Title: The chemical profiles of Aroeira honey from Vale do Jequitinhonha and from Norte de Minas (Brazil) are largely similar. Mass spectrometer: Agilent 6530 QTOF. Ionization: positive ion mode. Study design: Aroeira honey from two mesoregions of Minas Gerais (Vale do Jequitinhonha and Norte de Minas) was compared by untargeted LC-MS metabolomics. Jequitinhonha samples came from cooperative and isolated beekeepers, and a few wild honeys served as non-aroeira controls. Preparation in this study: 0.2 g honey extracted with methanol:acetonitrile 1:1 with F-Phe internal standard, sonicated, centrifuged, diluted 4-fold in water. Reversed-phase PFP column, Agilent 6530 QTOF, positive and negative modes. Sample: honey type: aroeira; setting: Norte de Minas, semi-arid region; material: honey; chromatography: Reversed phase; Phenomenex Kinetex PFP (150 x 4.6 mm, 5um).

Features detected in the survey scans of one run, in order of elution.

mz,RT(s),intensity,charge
217.069,213,9.4e2,-
346.150,213,1.3e3,-
138.056,213,1.0e3,-
130.992,214,1.2e3,-
216.978,214,1.0e3,-
273.186,214,1.0e3,-
124.958,214,1.0e3,-
114.064,215,1.1e3,-
303.068,215,1.0e3,-
160.110,215,1.0e3,-
115.037,216,1.3e3,-
294.104,216,1.1e3,-
312.118,216,1.0e3,-
185.042,216,9.8e2,-
133.927,216,1.6e3,-
100.956,216,1.6e3,-
110.066,217,2.1e3,-
366.109,217,1.6e3,-
158.997,217,1.2e3,-
441.296,217,1.1e3,-
129.101,217,1.1e3,-
126.967,217,1.0e3,-
114.067,217,1.2e3,-
239.016,217,9.3e2,-
161.062,218,1.5e3,-
163.041,218,9.5e2,-
245.067,220,1.3e3,-
383.151,220,1.2e3,-
192.065,220,1.2e3,-
175.920,220,1.0e3,-
144.981,220,1.3e3,-
303.070,221,2.0e3,-
122.967,221,1.9e3,-
265.025,221,1.9e3,-
137.047,221,1.8e3,-
296.076,221,1.3e3,-
441.298,221,1.2e3,1
122.056,221,1.1e3,-
330.056,221,1.0e3,-
226.071,221,1.8e3,-
236.148,221,1.3e3,-
186.968,221,1.1e3,-
114.059,222,1.4e3,-
399.139,222,1.3e3,-
445.797,222,1.1e3,-
205.063,222,9.3e2,-
345.058,223,1.7e3,-
157.008,223,1.6e3,-
329.175,223,1.2e3,-
102.944,223,1.1e3,-
204.055,223,1.0e3,-
145.048,224,1.7e3,-
126.968,224,1.4e3,-
315.159,224,1.2e3,-
196.953,225,1.0e3,-
122.097,225,1.8e3,-
122.055,225,1.2e3,-
236.150,225,1.1e3,-
161.059,226,1.5e3,-
142.947,226,1.1e3,-
152.981,227,1.5e3,-
167.034,227,1.2e3,-
312.105,227,1.0e3,-
109.944,227,1.7e3,-
276.143,228,1.4e3,-
231.082,228,1.2e3,-
130.990,228,1.0e3,-
301.192,228,9.5e2,-
232.133,229,3.8e3,-
116.071,229,1.7e3,-
272.114,229,1.5e3,-
193.929,229,1.2e3,-
141.000,229,1.1e3,-
353.303,230,1.0e3,-
244.942,230,1.8e3,-
290.124,230,1.3e3,-
142.906,230,1.2e3,-
141.960,231,1.1e3,-
145.008,231,1.2e3,-
174.991,232,1.3e3,-
303.068,233,1.5e3,-
275.109,233,1.4e3,-
132.101,233,1.0e3,-
340.129,234,1.1e3,-
113.034,235,2.3e3,-
339.127,236,3.3e3,-
414.270,236,1.6e3,-
158.999,236,9.5e2,-
167.995,237,1.1e3,-
297.239,237,1.1e3,-
122.055,237,9.7e2,-
149.056,237,1.5e3,-
102.943,238,9.5e2,-
105.033,238,1.3e3,-
137.965,238,1.2e3,-
140.985,238,1.1e3,-
137.046,239,1.9e3,-
144.102,239,1.1e3,-
296.114,239,1.0e3,-
114.065,239,1.1e3,-
366.112,239,1.0e3,-
114.949,239,9.9e2,-
382.148,240,1.5e3,-
246.088,241,1.7e3,-
393.297,241,1.7e3,-
127.073,241,1.5e3,-
115.039,241,1.3e3,-
158.997,241,1.1e3,-
106.972,241,1.2e3,-
145.050,241,1.0e3,-
175.919,242,1.3e3,-
166.959,242,1.8e3,-
110.955,242,9.4e2,-
134.942,243,1.1e3,-
218.932,243,9.9e2,-
110.070,244,1.7e3,-
303.069,244,1.6e3,-
198.930,244,1.2e3,-
290.122,244,9.6e2,-
140.984,244,9.4e2,-
316.994,244,1.3e3,-
141.005,244,1.2e3,-
144.980,244,1.2e3,-
234.151,245,1.2e3,-
204.058,245,1.1e3,-
290.126,245,1.2e3,-
102.128,246,1.3e3,-
329.173,246,1.3e3,-
272.113,246,1.1e3,-
345.060,246,1.0e3,-
125.927,246,1.1e3,-
279.162,247,1.4e3,-
240.942,247,2.5e3,-
279.157,249,1.1e3,-
297.244,249,9.4e2,-
282.132,249,9.4e2,-
124.895,250,9.9e2,-
113.034,251,1.7e3,-
255.270,251,1.0e3,-
308.112,252,1.3e3,-
109.101,252,1.1e3,-
315.158,252,1.1e3,-
156.982,253,1.9e3,-
152.903,253,2.8e3,-
141.001,253,1.2e3,-
102.944,253,1.1e3,-
233.137,253,1.1e3,-
156.979,254,2.0e3,-
329.171,254,1.5e3,-
149.062,254,1.3e3,-
393.295,255,1.1e3,-
204.056,255,1.1e3,-
122.056,256,1.3e3,-
116.930,256,1.3e3,-
175.919,256,1.2e3,-
219.049,257,1.3e3,-
157.007,257,1.1e3,-
250.089,257,9.5e2,-
124.039,257,1.0e3,-
207.031,257,9.5e2,-
167.032,258,1.1e3,-
142.905,258,1.1e3,-
111.044,259,1.1e3,-
115.038,259,1.1e3,-
126.948,259,1.1e3,-
114.055,259,9.4e2,-
105.034,260,1.3e3,-
246.088,261,2.1e3,-
122.054,262,1.2e3,-
106.993,262,9.5e2,-
109.943,263,1.6e3,-
234.148,263,1.6e3,-
441.801,263,1.2e3,-
300.146,263,1.1e3,-
282.132,263,9.5e2,-
339.127,263,2.9e3,-
193.930,263,1.2e3,-
315.155,263,1.2e3,-
124.965,263,9.8e2,-
244.942,264,1.7e3,-
294.152,264,1.1e3,-
170.996,264,1.1e3,-
179.071,264,1.1e3,-
102.943,264,1.5e3,-
393.299,264,1.2e3,-
309.124,264,9.5e2,-
122.949,265,9.8e2,-
140.957,265,2.4e3,-
126.054,265,9.7e2,-
158.996,266,1.1e3,-
110.068,267,1.3e3,-
157.009,267,1.2e3,-
233.136,267,9.5e2,-
219.049,268,1.2e3,-
120.954,269,2.9e3,-
279.159,269,1.5e3,-
135.080,269,9.5e2,-
149.060,270,1.5e3,-
265.024,270,1.5e3,-
315.157,270,1.1e3,-
